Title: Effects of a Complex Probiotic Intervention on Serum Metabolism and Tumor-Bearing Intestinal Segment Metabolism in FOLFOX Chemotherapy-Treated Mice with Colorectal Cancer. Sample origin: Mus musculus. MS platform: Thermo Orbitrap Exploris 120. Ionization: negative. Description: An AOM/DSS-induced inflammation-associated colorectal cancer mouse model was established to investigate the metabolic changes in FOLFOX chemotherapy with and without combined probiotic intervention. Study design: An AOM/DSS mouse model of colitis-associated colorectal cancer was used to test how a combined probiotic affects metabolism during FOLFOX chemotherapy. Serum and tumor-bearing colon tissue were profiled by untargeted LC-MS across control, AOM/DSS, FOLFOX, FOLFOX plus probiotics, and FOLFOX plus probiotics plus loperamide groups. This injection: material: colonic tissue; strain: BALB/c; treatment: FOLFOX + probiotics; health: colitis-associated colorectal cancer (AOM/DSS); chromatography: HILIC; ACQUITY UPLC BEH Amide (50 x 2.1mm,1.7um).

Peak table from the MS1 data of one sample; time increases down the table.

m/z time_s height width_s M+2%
87.614 36 4.4e5 4 -
87.838 36 3.6e5 4 -
93.845 36 3.5e5 5 -
85.283 36 3.1e5 4 -
1124.749 36 2.7e5 4 -
285.061 36 2.7e5 7 -
93.621 36 2.4e5 5 -
201.149 36 2.1e5 5 -
87.949 36 2.0e5 3 -
93.957 36 1.9e5 3 -
255.159 36 1.6e5 10 -
1074.733 37 1.4e6 4 -
896.524 37 1.4e6 5 24
794.571 37 1.1e6 5 -
804.611 37 1.1e6 6 -
85.171 37 7.9e5 4 -
233.117 37 7.4e5 5 -
941.581 37 7.2e5 7 27
84.723 37 7.1e5 5 -
163.025 37 7.0e5 3 -
760.488 37 6.7e5 5 -
339.057 37 6.6e5 3 -
847.577 37 5.2e5 15 -
911.535 37 5.1e5 5 -
393.226 37 4.7e5 5 -
924.554 37 4.2e5 5 -
1118.757 37 4.1e5 3 -
84.835 37 3.7e5 4 -
830.585 37 3.0e5 8 -
85.059 37 2.6e5 3 -
1116.743 37 2.4e5 3 -
832.602 37 2.4e5 6 -
80.503 37 2.2e5 3 -
814.557 38 1.5e6 6 -
558.289 38 1.5e6 6 -
155.020 38 1.4e6 7 -
307.093 38 9.6e5 3 -
535.302 38 8.6e5 6 -
736.489 38 7.9e5 5 -
694.479 38 7.0e5 5 -
946.561 38 5.8e5 7 -
90.955 38 5.4e5 7 -
948.575 38 5.1e5 5 -
981.578 38 4.5e5 5 -
90.842 38 4.3e5 6 -
82.057 38 4.3e5 4 -
696.493 38 4.2e5 4 -
454.225 38 2.9e5 3 -
455.227 38 2.9e5 4 -
189.128 38 2.7e5 7 -
341.083 38 2.6e5 5 -
329.174 38 2.2e5 3 -
82.168 38 1.9e5 3 -
395.242 38 1.7e5 3 -
953.548 38 1.2e6 7 -
955.565 38 1.1e6 7 -
929.550 38 1.1e6 7 -
329.232 38 9.4e5 5 -
90.731 38 9.1e5 7 -
300.038 38 6.9e5 9 -
916.553 38 6.0e5 5 -
105.979 38 5.9e5 7 -
672.495 38 5.9e5 4 -
397.257 38 5.1e5 7 -
912.523 38 4.7e5 13 -
479.276 38 4.6e5 9 -
889.555 38 4.2e5 3 -
149.968 38 3.2e5 7 -
189.112 38 3.1e5 5 -
131.993 38 3.0e5 20 -
980.558 38 2.6e5 5 -
82.281 38 2.5e5 3 -
91.066 38 2.5e5 7 -
271.205 38 2.3e5 4 -
82.504 38 2.2e5 5 -
529.254 38 1.9e5 4 -
634.864 38 1.8e5 5 -
187.050 38 1.6e5 26 -
716.519 39 1.7e6 7 11
821.560 39 1.3e6 11 -
957.580 39 1.1e6 7 24
931.569 39 9.3e5 10 -
101.060 39 8.4e5 5 -
481.255 39 6.8e5 9 -
712.489 39 5.6e5 6 -
387.192 39 5.2e5 7 -
891.570 39 4.2e5 5 -
165.041 39 4.2e5 3 -
537.318 39 4.2e5 5 -
932.558 39 4.2e5 3 -
505.255 39 3.3e5 6 -
804.568 39 3.2e5 6 -
416.228 39 3.0e5 7 -
703.440 39 2.9e5 3 -
892.556 39 2.9e5 8 -
408.172 39 2.7e5 6 -
257.175 39 2.2e5 7 -
87.840 39 1.8e5 5 -
243.008 39 1.8e5 4 -
525.232 40 9.9e5 7 -
